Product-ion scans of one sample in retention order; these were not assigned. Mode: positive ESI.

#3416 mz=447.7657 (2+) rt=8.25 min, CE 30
67.9953;7% 87.0441;14% 89.0597;100% 90.0630;9% 97.4233;7% 133.0859;52% 134.0893;8% 166.0898;9% 177.1121;17% 188.1025;14% 210.1161;13% 232.1303;10% 254.1424;9% 439.2530;23% 439.7551;11% 569.3115;9% 613.3400;18% 657.3673;21% 658.3704;6% 701.3917;23% 702.3955;7% 745.4213;14%

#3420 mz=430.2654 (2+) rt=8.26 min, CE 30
73.0289;16% 80.0548;14% 87.0442;32% 89.0598;100% 90.0630;6% 102.0676;12% 103.0390;73% 103.0753;9% 124.0808;7% 131.0702;7% 133.0859;58% 147.0651;6% 177.1122;22% 199.1254;8% 221.1387;15% 229.6520;5% 243.1515;7% 265.1647;5% 413.2383;10% 413.7405;5% 421.7515;14% 422.2538;7%

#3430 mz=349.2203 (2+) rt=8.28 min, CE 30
59.0496;4% 70.6098;4% 73.0288;100% 80.0547;9% 87.0440;7% 89.0597;83% 90.0630;4% 102.0676;4% 124.0806;8% 131.0709;4% 133.0858;55% 146.0936;4% 164.1035;4% 177.1124;25% 199.1256;9% 221.1386;15% 243.1518;7% 318.1970;37% 318.6974;11% 459.2801;6% 503.3048;4% 620.7720;4%

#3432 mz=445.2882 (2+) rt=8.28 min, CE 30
73.0289;14% 80.0547;11% 87.0441;12% 89.0597;100% 90.0630;4% 102.0675;10% 124.0806;6% 133.0858;59% 134.0891;3% 155.0990;5% 177.1121;23% 199.1253;9% 207.6386;3% 221.1384;15% 229.6521;4% 243.1514;8% 265.1645;4% 283.1756;3% 428.2615;24% 428.7632;11% 436.7747;13% 437.2768;6%

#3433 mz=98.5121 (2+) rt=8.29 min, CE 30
53.0393;7% 55.0550;14% 56.0501;7% 57.9355;10% 66.7049;6% 67.7573;58% 71.9415;6% 72.9376;12% 79.0545;32% 81.0701;100% 87.0043;18% 87.6810;6% 90.9474;7% 98.5119;9% 106.9691;7% 112.4093;6% 113.9639;23% 116.9943;7% 131.9744;14% 189.2664;6%

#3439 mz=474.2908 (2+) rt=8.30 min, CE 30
68.4666;10% 70.0657;15% 73.0289;25% 87.0442;63% 89.0598;100% 97.4236;8% 102.0674;8% 103.0390;55% 103.0754;14% 131.0702;12% 133.0860;53% 147.0654;8% 177.1124;21% 191.0905;9% 221.1381;9% 229.1550;29% 229.6516;9% 243.1517;11% 426.2482;8% 434.7596;12% 456.7747;13% 474.2907;13%

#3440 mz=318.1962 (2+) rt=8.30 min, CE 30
58.0420;8% 59.0499;5% 67.9377;16% 73.0289;24% 80.0547;15% 87.0443;6% 89.0598;100% 97.4212;5% 97.4269;5% 102.0677;13% 107.0702;3% 124.0809;9% 130.0860;5% 133.0859;49% 142.0909;3% 146.0940;4% 155.0992;10% 164.1044;3% 177.1122;21% 221.1400;3% 283.1745;3% 484.5981;3%

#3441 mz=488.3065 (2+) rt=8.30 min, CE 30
68.3644;9% 73.0289;100% 80.0549;3% 86.0966;4% 87.0442;81% 89.0598;74% 97.4252;6% 101.0598;86% 102.0626;3% 103.0390;16% 117.0546;4% 117.0912;4% 131.0704;8% 133.0860;48% 177.1121;12% 205.1071;7% 221.1389;5% 413.2377;7% 415.2532;7% 443.2502;11% 471.2813;26% 498.6645;3%

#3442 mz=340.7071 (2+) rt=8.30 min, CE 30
59.0497;3% 73.0289;100% 80.0548;10% 87.0443;8% 89.0598;91% 90.0631;3% 101.0597;6% 102.0677;11% 107.0704;3% 117.0548;3% 124.0805;4% 133.0858;49% 155.0990;6% 177.1120;26% 177.6128;3% 199.1259;8% 221.1386;8% 243.1535;3% 283.1742;3% 318.1978;5% 459.2823;4% 503.3029;3%

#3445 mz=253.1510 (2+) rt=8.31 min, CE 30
60.0814;32% 67.0547;22% 68.7932;12% 69.0704;22% 81.0702;32% 83.0856;19% 85.0286;100% 95.0855;34% 98.9841;38% 105.0006;12% 109.1013;27% 122.0270;39% 144.1018;12% 148.5968;12% 155.6042;44% 162.6122;54% 163.1138;12% 183.6357;40% 258.1700;14% 272.1860;14% 284.1850;16% 384.2744;31%

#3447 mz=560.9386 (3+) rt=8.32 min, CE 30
120.0808;14% 159.1129;100% 160.1167;8% 166.0863;6% 187.1078;26% 217.0820;6% 217.1339;17% 245.1287;10% 472.7148;6% 486.7119;5% 555.2694;7% 560.9396;5% 665.3148;5% 747.8543;56% 748.3561;59% 748.8571;24% 749.3565;7% 758.8661;5% 835.3586;12% 836.3616;6% 972.4177;11% 973.4191;7%

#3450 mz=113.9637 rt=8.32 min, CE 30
52.1433;24% 58.9436;18% 68.0615;100% 96.0300;20% 97.4222;41%

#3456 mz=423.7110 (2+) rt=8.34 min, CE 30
70.0657;15% 86.0967;41% 87.0445;4% 89.0598;7% 97.4249;5% 110.0714;39% 120.0808;100% 121.0843;7% 156.0768;7% 166.0864;70% 167.0905;6% 217.1344;7% 235.1201;5% 245.1288;5% 306.1204;10% 324.1305;18% 327.1743;10% 327.6772;5% 568.2527;9% 653.3419;3% 681.3353;25% 682.3369;9%

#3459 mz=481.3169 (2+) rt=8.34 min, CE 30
73.0289;9% 87.0442;41% 89.0598;100% 90.0631;5% 97.4200;5% 97.4269;10% 103.0388;22% 117.0911;4% 131.0705;10% 133.0860;54% 134.0888;4% 175.0963;6% 177.1119;16% 199.1255;5% 221.1389;15% 243.1520;4% 472.8036;6% 473.3056;6% 899.5347;7% 900.5439;7% 916.5745;22% 917.5707;11%

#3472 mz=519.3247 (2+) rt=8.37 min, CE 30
73.0289;9% 80.0549;9% 87.0442;100% 89.0598;80% 102.0675;5% 113.0598;6% 117.0909;6% 131.0703;12% 133.0860;52% 167.0553;5% 177.1124;20% 207.6386;5% 221.1389;7% 228.6445;11% 229.6523;6% 250.6565;7% 251.6652;6% 271.0599;7% 299.0623;10% 492.8018;6% 501.8071;15% 502.3142;10%

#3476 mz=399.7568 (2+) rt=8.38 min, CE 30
59.0497;51% 67.9810;18% 73.0288;29% 80.0548;14% 87.0442;18% 89.0598;100% 97.4249;12% 101.0599;11% 102.0676;11% 111.0441;6% 117.0910;21% 124.0807;7% 129.0547;7% 133.0858;50% 147.0647;8% 155.0995;13% 175.1331;10% 177.1122;31% 199.1251;13% 221.1389;27% 243.1518;7% 383.2646;25%

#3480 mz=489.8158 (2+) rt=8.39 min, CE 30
73.0289;48% 74.0323;5% 80.0548;9% 87.0442;14% 89.0598;100% 90.0628;6% 102.0675;9% 124.0808;5% 131.0702;3% 133.0858;60% 134.0892;6% 177.1120;21% 199.1255;6% 221.1384;9% 229.6512;6% 243.1514;8% 251.6645;4% 444.2535;3% 450.2749;13% 450.7753;9% 458.7883;12% 459.2906;9%

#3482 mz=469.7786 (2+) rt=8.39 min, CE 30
73.0290;6% 87.0442;14% 89.0598;100% 90.0630;9% 133.0859;54% 144.0771;7% 166.0897;10% 177.1127;18% 188.1032;11% 210.1163;16% 232.1301;17% 254.1431;12% 452.2803;8% 461.2651;32% 461.7671;8% 613.3404;11% 657.3652;20% 701.3931;19% 702.3966;7% 745.4182;22% 746.4244;6% 789.4459;11%

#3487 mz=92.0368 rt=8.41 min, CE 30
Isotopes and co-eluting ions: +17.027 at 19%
52.0189;38% 59.9308;17% 67.9511;100% 89.0023;16%

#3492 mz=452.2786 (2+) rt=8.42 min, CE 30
73.0289;16% 80.0548;10% 87.0442;37% 89.0598;100% 90.0631;5% 102.0674;9% 103.0390;78% 103.0753;7% 124.0807;4% 131.0705;10% 133.0860;55% 147.0655;8% 177.1122;18% 199.1258;6% 221.1382;13% 229.6523;4% 243.1516;6% 258.6539;4% 435.2512;9% 435.7535;5% 443.7637;13% 444.2679;7%

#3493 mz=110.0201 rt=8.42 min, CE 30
65.0726;19% 68.3215;100% 81.8733;21% 97.4223;33% 97.4284;32%

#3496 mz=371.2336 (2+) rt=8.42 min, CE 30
71.0861;4% 73.0289;96% 80.0548;9% 87.0444;8% 89.0598;100% 91.0576;6% 101.0599;14% 102.0678;5% 111.0443;5% 124.0809;5% 129.0547;9% 133.0860;51% 147.0654;12% 177.1127;19% 199.1255;8% 221.1377;13% 243.1522;7% 340.2098;53% 340.7111;11% 355.0694;5% 459.2789;4% 503.3089;4%

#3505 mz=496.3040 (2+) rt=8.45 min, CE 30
73.0288;11% 80.0549;11% 87.0442;57% 89.0598;100% 97.4242;8% 102.0676;8% 103.0390;55% 129.0548;6% 131.0703;7% 133.0859;56% 147.0651;11% 177.1121;18% 191.0912;5% 199.1254;6% 221.1376;12% 229.6516;9% 243.1517;8% 251.6650;6% 465.7818;7% 470.2755;8% 478.7859;9% 487.7929;10%

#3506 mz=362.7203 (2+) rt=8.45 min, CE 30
73.0289;100% 73.0653;3% 80.0547;9% 87.0443;9% 89.0598;93% 90.0631;5% 97.4231;10% 102.0676;8% 107.0703;4% 124.0809;5% 133.0859;47% 155.0991;9% 177.1122;23% 199.1251;10% 205.1075;4% 221.1384;10% 243.1517;8% 309.2053;4% 340.2103;10% 340.7111;7% 459.2784;4% 503.3073;3%

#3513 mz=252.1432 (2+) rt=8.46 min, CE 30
60.0814;23% 67.0547;19% 67.9653;10% 67.9692;20% 81.0703;25% 85.0286;68% 88.0395;100% 95.0857;35% 98.9839;32% 105.0698;14% 119.0853;11% 121.0285;11% 144.1022;11% 147.5887;14% 154.5968;18% 161.6045;12% 162.1126;22% 169.1048;12% 179.5883;12% 191.6337;10% 246.1347;10% 416.2474;31%

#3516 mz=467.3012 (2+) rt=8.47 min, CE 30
73.0289;15% 80.0548;10% 87.0442;19% 89.0598;100% 90.0631;5% 102.0676;10% 103.0390;15% 124.0807;5% 131.0703;5% 133.0859;61% 134.0892;5% 177.1124;23% 199.1252;9% 221.1387;13% 229.6522;5% 243.1518;8% 251.6646;5% 265.1644;5% 450.2752;19% 450.7766;9% 458.7887;14% 459.2899;9%

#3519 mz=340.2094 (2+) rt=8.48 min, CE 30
58.0420;4% 59.0497;8% 69.1764;4% 73.0289;22% 80.0548;18% 84.0447;5% 87.0441;9% 89.0598;100% 102.0675;15% 124.0809;8% 133.0859;47% 137.0597;19% 144.0479;5% 146.0939;6% 155.0989;5% 162.0583;15% 164.1047;3% 177.1123;18% 199.1255;6% 221.1382;4% 222.1126;4% 256.0996;3%

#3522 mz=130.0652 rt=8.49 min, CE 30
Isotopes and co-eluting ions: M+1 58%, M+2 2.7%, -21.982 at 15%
52.8747;13% 61.5339;11% 66.2317;12% 67.8515;100% 75.3337;11% 77.1259;11% 78.5757;13% 97.4262;42% 106.5984;11%

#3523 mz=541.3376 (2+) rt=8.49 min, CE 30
80.0549;6% 87.0442;100% 89.0598;75% 102.0676;6% 113.0597;7% 131.0702;12% 133.0859;43% 175.0972;4% 177.1124;14% 207.6391;3% 221.1392;5% 228.6442;7% 229.6517;8% 250.6572;6% 251.6642;4% 272.6700;5% 273.6779;4% 294.6836;5% 514.8124;4% 523.8198;13% 524.3236;4% 541.3349;4%

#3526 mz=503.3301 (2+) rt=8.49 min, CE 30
73.0289;10% 73.0653;2% 80.0548;5% 87.0441;30% 89.0598;100% 90.0630;4% 103.0391;12% 124.0803;3% 131.0701;8% 133.0859;56% 134.0892;4% 175.0965;5% 177.1122;19% 221.1386;6% 243.1516;3% 441.2694;3% 494.8155;11% 495.3158;4% 943.5677;10% 944.5695;5% 960.5952;21% 961.5994;12%

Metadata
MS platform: Thermo Scientific Q Exactive Plus
MassIVE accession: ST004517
